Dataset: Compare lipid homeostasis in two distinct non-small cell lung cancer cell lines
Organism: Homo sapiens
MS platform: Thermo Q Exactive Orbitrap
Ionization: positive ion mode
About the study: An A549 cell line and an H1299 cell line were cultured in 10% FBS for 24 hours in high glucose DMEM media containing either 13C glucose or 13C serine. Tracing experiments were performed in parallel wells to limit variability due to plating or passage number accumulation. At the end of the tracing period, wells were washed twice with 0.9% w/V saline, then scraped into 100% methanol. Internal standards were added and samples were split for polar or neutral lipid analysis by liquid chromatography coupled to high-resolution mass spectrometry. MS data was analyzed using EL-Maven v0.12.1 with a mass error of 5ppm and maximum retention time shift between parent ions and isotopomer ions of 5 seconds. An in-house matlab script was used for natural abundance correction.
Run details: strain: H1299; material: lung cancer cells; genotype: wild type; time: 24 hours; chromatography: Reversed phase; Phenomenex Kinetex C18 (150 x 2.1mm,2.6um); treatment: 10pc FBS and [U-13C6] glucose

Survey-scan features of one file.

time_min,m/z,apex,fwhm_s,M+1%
1.86,435.009,3.2e5,28,-
1.86,659.014,3.2e5,24,-
1.87,572.966,3.2e6,29,13
1.87,326.056,2.4e6,28,-
1.87,654.969,1.7e6,27,-
1.87,736.972,1.2e6,27,-
1.87,433.168,8.2e5,15,-
1.87,495.008,7.4e5,23,-
1.87,374.056,7.0e5,19,-
1.87,273.043,6.8e5,27,-
1.87,577.011,6.0e5,22,-
1.87,522.911,6.0e5,19,-
1.87,344.009,4.3e5,16,-
1.87,476.819,3.6e5,21,-
1.88,482.892,1.6e6,23,-
1.88,588.940,1.5e6,18,16
1.88,419.153,1.2e6,14,15
1.88,377.106,6.6e5,15,-
1.88,421.132,5.8e5,15,-
1.88,457.068,4.9e5,12,-
1.88,530.146,4.4e5,13,-
1.88,730.899,4.2e5,15,-
1.89,506.937,2.2e6,23,11
1.89,451.153,1.1e6,15,-
1.89,491.967,6.9e5,23,-
1.89,450.002,4.9e5,25,-
1.89,375.065,4.6e5,13,-
1.89,680.017,4.1e5,19,-
1.89,435.127,4.0e5,12,-
1.89,426.120,3.7e5,12,-
1.89,324.040,3.6e5,27,-
1.90,424.934,2.6e6,23,-
1.90,328.035,1.0e6,25,-
1.90,598.014,9.5e5,21,-
1.90,359.091,7.8e5,14,-
1.90,519.052,7.6e5,16,-
1.90,333.992,4.1e5,24,-
1.90,314.020,3.7e5,16,-
1.90,532.005,3.5e5,23,-
1.91,355.046,3.1e6,23,-
1.91,340.072,2.5e6,25,10
1.91,612.984,1.5e6,20,16
1.91,342.030,7.4e5,21,-
1.91,368.029,5.5e5,37,-
1.91,367.978,3.6e5,20,-
1.91,523.097,3.3e5,10,-
1.91,384.077,3.2e5,12,-
1.91,679.014,2.0e6,21,-
1.91,574.963,1.0e6,28,-
1.91,670.943,8.1e5,19,-
1.91,694.988,7.3e5,19,-
1.91,444.098,6.7e5,12,-
1.91,572.065,4.1e5,20,-
1.91,586.081,3.7e5,18,-
1.91,738.969,3.5e5,28,-
1.91,422.163,3.4e5,16,-
1.91,628.958,3.4e5,17,-
1.91,480.034,3.2e5,18,-
1.92,302.074,1.3e6,14,-
1.92,371.020,1.1e6,15,-
1.92,441.094,1.0e6,11,-
1.92,535.026,3.3e5,12,-
1.93,365.105,1.5e6,15,-
1.93,437.049,8.7e5,19,-
1.93,356.045,6.5e5,19,-
1.93,474.046,6.2e5,24,-
1.93,590.937,5.5e5,20,-
1.93,601.056,5.5e5,16,32
1.93,412.104,4.8e5,10,-
1.93,305.084,4.0e5,12,-
1.93,394.131,3.5e5,14,-
1.93,301.035,3.3e5,24,-
1.93,436.178,3.1e5,13,-
1.94,378.069,1.0e6,15,-
1.94,546.955,7.1e5,16,-
1.94,504.078,4.8e5,21,-
1.94,526.101,4.0e5,12,-
1.94,442.905,3.3e5,18,-
1.95,516.011,1.7e6,29,23
1.95,449.982,6.1e5,20,-
1.95,295.025,3.8e5,17,-
1.95,501.156,3.4e5,10,-
1.96,381.079,3.8e5,13,-
1.96,422.075,3.5e5,24,-
1.97,310.040,1.5e6,26,-
1.97,382.949,6.7e5,21,-
1.97,531.985,5.5e5,19,-
1.98,450.976,4.0e5,18,-
1.99,464.952,9.8e5,20,-
1.99,392.043,6.5e5,25,-
2.00,300.946,1.9e6,24,6
2.07,292.959,5.0e5,34,-
2.07,531.002,4.0e5,33,-
2.11,390.994,3.5e5,35,-
2.12,409.271,8.1e5,66,-
2.61,344.984,4.9e5,74,-
2.73,281.051,1.1e6,92,-
2.80,262.981,3.2e5,17,-
2.85,262.981,3.2e5,3,-
2.91,262.981,3.2e5,2,-
3.00,262.981,3.2e5,8,-
3.13,299.079,3.9e5,23,-
3.16,299.079,3.8e5,3,-
3.28,299.079,4.3e5,13,-
3.46,299.062,1.2e6,113,-
3.68,298.082,8.1e5,104,-
4.07,282.147,4.0e5,13,13
4.09,266.173,1.8e6,13,-
4.27,336.129,7.6e5,9,15
4.28,320.170,5.0e5,306,-
4.28,556.224,4.7e5,8,20
4.43,353.187,5.4e5,6,19
4.44,331.205,1.9e6,6,18
4.59,480.244,3.7e5,21,24
4.71,566.281,7.2e5,19,24
4.78,254.212,3.6e5,5,19
4.81,282.204,3.0e6,7,14
4.81,298.178,4.9e5,6,14
4.82,317.172,5.0e5,11,-
4.84,652.318,1.2e6,10,29
4.86,502.193,5.8e5,8,23
4.95,250.178,6.2e5,8,15
4.96,738.355,1.1e6,7,34
4.96,343.188,1.0e6,8,15
4.98,279.093,4.2e5,5,22
4.99,608.291,3.5e5,7,24
5.00,521.164,8.0e5,9,-
5.00,543.146,3.5e5,8,27
5.05,306.290,5.0e5,6,19
5.12,317.151,4.1e5,5,18
5.12,530.224,3.9e5,9,-
5.14,277.201,4.1e5,5,11
5.15,276.196,4.9e5,24,-
5.22,327.008,7.1e5,8,9
5.35,359.164,4.6e5,5,26
5.43,260.168,6.6e5,6,14
5.43,337.105,5.0e5,7,18
5.48,315.195,7.6e5,5,-
5.52,315.196,9.3e5,6,22
5.52,271.227,3.3e5,19,18
5.54,293.209,6.2e5,29,-
5.58,341.154,5.8e5,5,25
5.58,359.164,5.8e5,5,26
5.58,381.146,5.2e5,5,26
5.60,304.300,4.7e5,8,21
5.63,387.193,7.8e5,5,20
5.64,326.200,9.3e5,5,15
5.64,381.251,3.3e5,6,18
5.65,365.277,2.3e6,6,19
5.65,331.155,3.8e5,5,14
5.66,270.316,5.5e5,7,19
5.68,289.180,7.5e5,11,20
5.69,253.216,3.9e5,23,-
5.70,311.126,7.7e5,5,12
5.72,309.206,2.9e6,9,19
5.79,343.131,9.3e5,7,16
5.80,321.149,1.5e6,6,16
5.80,316.194,5.3e5,6,18
5.83,274.274,1.2e6,5,17
5.83,285.185,3.2e5,19,-
5.87,327.078,1.1e6,5,20
5.88,301.285,2.6e6,6,17
5.88,291.195,1.0e6,5,19
5.88,434.311,9.0e5,6,20
5.88,594.160,7.8e5,7,31
5.88,331.188,7.2e5,5,18
5.89,452.870,4.0e5,7,10
5.90,430.888,2.4e6,7,9
5.90,428.891,1.3e6,7,10
5.90,434.882,8.3e5,7,8
5.91,277.180,7.9e5,6,16
5.91,299.162,5.8e5,7,16
5.98,271.169,9.3e5,9,18
5.98,275.258,5.1e5,5,19
5.98,355.215,3.1e5,5,16
6.00,512.416,3.7e5,5,26
6.01,319.284,7.6e5,5,18
6.01,336.311,7.4e5,5,16
6.01,424.363,7.2e5,5,20
6.01,460.294,6.7e5,5,22
6.01,468.389,6.1e5,5,23
6.01,504.320,4.3e5,5,20
6.01,363.310,4.0e5,5,21
6.01,416.268,3.9e5,5,21
6.01,421.223,3.7e5,5,16
6.02,380.337,6.8e5,5,21
6.04,288.199,3.3e5,6,-
6.05,277.237,4.9e5,6,15
6.06,288.253,1.1e6,6,18
6.06,343.154,6.2e5,6,21
6.06,365.136,5.6e5,6,23
6.06,434.311,3.3e5,6,22
6.07,489.298,8.8e5,6,21
6.07,269.247,3.3e5,6,17
6.08,669.323,5.9e5,6,40
6.09,357.147,1.4e6,9,19
6.10,330.210,2.1e6,6,18
6.10,329.154,6.9e5,5,24
6.10,327.174,6.8e5,5,22
6.10,691.305,5.5e5,6,34
6.15,413.230,3.4e5,5,17
6.15,440.268,7.6e5,5,17
6.18,304.290,1.2e6,6,20
6.20,586.301,1.7e6,5,24
6.20,564.319,1.1e6,5,25
6.21,321.240,4.2e5,29,-
6.22,511.280,1.7e6,6,22
6.23,533.262,4.0e5,6,20
6.24,355.224,1.7e6,5,16
6.26,298.347,1.4e6,8,19
6.26,332.331,1.2e6,13,23
6.26,421.232,7.4e5,6,20
6.26,325.158,4.3e5,6,21
6.26,299.162,3.8e5,6,13
6.27,289.154,3.6e5,6,-
6.28,354.231,6.0e5,5,16
6.29,259.154,1.5e6,5,15
6.29,383.204,1.3e6,5,21
6.29,378.248,4.4e5,6,22
6.30,390.170,1.3e6,5,25
6.30,251.143,6.3e5,6,19
6.32,458.292,3.2e6,6,22
6.32,498.285,2.3e6,6,20
6.32,440.282,1.8e6,6,22
6.32,304.289,1.4e6,6,17
6.32,313.143,7.2e5,5,19
6.32,299.258,5.3e5,24,-
6.32,520.267,4.2e5,5,27
6.32,335.125,3.5e5,6,19
6.32,468.308,3.3e5,5,25
6.33,476.303,2.0e6,6,24
6.36,279.159,2.0e6,10,17
6.36,301.141,1.2e6,6,16
6.38,393.308,9.4e5,5,22
6.39,281.051,1.1e6,14,-
6.39,273.185,6.5e5,6,20
6.39,299.079,5.1e5,14,6
6.40,313.158,1.2e6,8,26
6.40,268.263,9.0e5,5,16
6.40,281.247,4.3e5,38,19
6.42,697.354,5.2e5,7,35
6.42,302.215,3.4e5,6,-
6.42,344.225,3.2e6,7,20
6.42,371.163,1.3e6,10,19
6.43,719.336,4.6e5,7,40
6.47,295.148,1.2e6,9,29
6.47,331.169,9.8e5,9,26
6.48,291.253,9.5e5,6,16
6.48,353.151,8.6e5,10,22
6.48,361.237,4.5e5,7,23
6.49,468.308,7.8e5,5,22
6.52,367.167,6.2e5,5,24
6.53,722.505,4.4e5,6,42
6.54,299.200,3.8e5,7,21
6.56,497.334,8.1e5,6,26
6.56,436.327,3.4e5,5,18
6.56,494.324,1.0e6,7,24
6.59,678.479,6.6e5,6,39
6.61,401.268,4.3e5,7,27
6.62,524.298,9.9e5,6,25
6.64,634.452,1.2e6,6,30
6.66,538.356,4.1e5,7,33
6.68,377.227,4.0e5,6,40
6.69,426.357,3.2e5,8,25
6.70,590.426,1.1e6,6,29
6.70,500.277,3.6e5,5,30
6.72,329.316,1.3e6,7,22
6.73,487.355,2.8e6,6,25
6.73,497.334,9.6e5,7,24
6.73,509.337,4.2e5,5,28
6.74,732.547,3.4e5,6,38
6.75,369.125,4.4e5,5,21
6.75,364.342,3.5e5,6,18
6.76,494.324,1.3e6,8,26
6.76,488.325,3.6e5,5,23
6.78,546.400,6.6e5,6,33
6.78,614.332,3.8e5,5,27
6.79,358.241,2.4e6,8,22
6.79,332.322,1.3e6,5,20
6.79,688.520,5.7e5,5,32
6.79,416.352,4.1e5,9,29
6.79,574.340,3.1e5,5,29
6.80,385.178,1.0e6,9,19
6.80,524.298,9.7e5,6,28
6.80,372.347,3.8e5,5,25
6.81,363.196,2.3e6,8,20
6.81,517.330,1.6e6,6,23
6.81,316.230,7.2e5,6,19
6.81,425.214,3.8e5,6,23
6.81,539.311,3.8e5,6,27
6.82,403.232,2.6e6,6,21
6.82,445.308,1.4e6,5,21
6.82,329.159,1.2e6,6,18
6.82,361.222,6.1e5,6,18
6.83,329.211,1.1e6,5,22
6.85,297.164,1.5e6,6,26
6.85,644.494,7.0e5,5,33
6.85,502.374,3.6e5,7,29
6.85,313.158,3.4e5,5,21
6.88,523.350,5.2e5,6,25
6.89,520.340,1.0e6,6,28
6.90,568.339,5.6e5,6,32
6.90,544.340,1.8e6,6,29
6.90,547.350,8.1e5,6,23
6.92,600.468,8.8e5,5,29
6.92,486.349,8.2e5,6,-
6.93,526.316,6.8e5,5,25
6.93,482.324,4.1e5,5,28
6.93,525.311,3.8e5,6,-
6.94,666.434,4.7e5,5,33
6.94,305.268,4.2e5,6,20
6.94,301.216,4.1e5,6,-
6.95,332.321,2.3e6,7,21
6.97,614.332,2.8e6,5,28
6.97,592.350,2.4e6,6,28
6.97,636.314,5.3e5,5,26
6.97,556.329,3.3e5,5,25
6.98,508.340,3.4e5,5,-
6.99,556.442,1.0e6,5,27
6.99,529.302,3.7e5,6,28
7.00,502.293,2.9e6,5,27
7.00,326.378,1.6e6,8,23
7.00,505.303,6.7e5,5,24
7.00,526.292,5.9e5,5,31
7.00,524.274,5.3e5,6,31
7.00,516.323,4.4e5,6,-
7.00,499.319,4.1e5,5,26
7.01,539.311,2.5e6,7,24
7.01,311.179,1.3e6,6,25
7.01,306.327,8.3e5,7,-
7.01,288.317,7.2e5,6,-
7.01,444.302,3.4e5,6,-
7.02,467.290,1.6e6,6,21
7.02,329.315,1.1e6,8,21
7.02,561.293,4.4e5,7,29
7.03,300.289,2.8e6,7,19
7.03,282.279,2.5e6,7,19
7.03,299.200,1.4e6,6,21
7.04,322.271,3.6e5,7,20
7.06,261.242,4.5e5,5,16
7.06,311.294,3.5e5,6,22
7.07,568.339,1.4e6,6,29
7.07,520.339,1.3e6,6,25
7.07,512.416,1.2e6,5,25
7.07,523.349,5.4e5,6,22
7.07,571.349,3.3e5,5,35
7.08,382.262,8.1e5,5,19
7.08,547.349,5.6e5,6,27
7.08,566.321,4.3e5,6,27
7.09,544.340,2.3e6,6,29
7.12,468.313,3.0e6,5,22
7.12,332.321,2.3e6,5,23
7.12,548.298,8.4e5,6,23
7.15,405.314,5.0e5,7,49
7.16,468.389,1.1e6,5,22
7.16,570.355,3.4e5,5,33
7.17,526.293,1.6e6,5,28
7.17,529.302,1.3e6,5,20
7.17,505.302,1.4e6,6,23
7.17,524.274,1.0e6,6,26
7.17,463.130,5.0e5,5,22
7.17,400.342,3.8e5,5,26
7.17,445.120,3.7e5,6,29
7.17,548.275,3.3e5,5,30
7.18,402.357,9.9e5,6,22
7.18,508.380,6.1e5,5,-
7.18,508.339,3.7e5,6,27
7.19,499.350,1.8e6,5,26
7.19,509.383,9.3e5,5,53
7.19,507.376,8.5e5,5,-
7.19,511.390,7.2e5,5,30
7.19,518.321,6.4e5,5,26
7.19,505.369,5.8e5,5,-
7.19,506.373,5.7e5,5,-
7.19,504.366,4.1e5,5,-
7.20,311.179,1.2e6,7,27
7.20,513.396,3.4e5,5,22
7.21,291.338,4.7e5,7,20
7.22,331.331,1.5e6,7,8
7.22,308.343,8.8e5,7,-
7.23,348.274,8.8e5,6,18
7.24,284.331,5.3e5,15,-
7.24,302.305,5.0e5,6,22
7.24,424.363,9.9e5,6,22
7.24,315.174,7.2e5,5,22
7.24,405.263,6.4e5,6,24
7.25,330.246,3.3e6,7,21
7.25,546.355,5.6e5,6,28
7.26,402.321,5.4e5,5,22
7.27,307.212,5.6e5,121,-
7.33,399.358,1.3e6,6,23
7.35,323.175,2.2e6,6,21
7.35,570.355,8.5e5,6,33
7.35,380.337,5.7e5,6,18
7.36,363.310,5.7e5,6,24
7.38,258.279,4.0e5,9,-
7.39,311.179,2.0e6,9,27
7.40,491.292,3.5e5,5,28
7.41,502.359,8.0e5,5,-
7.41,390.170,4.8e5,5,31
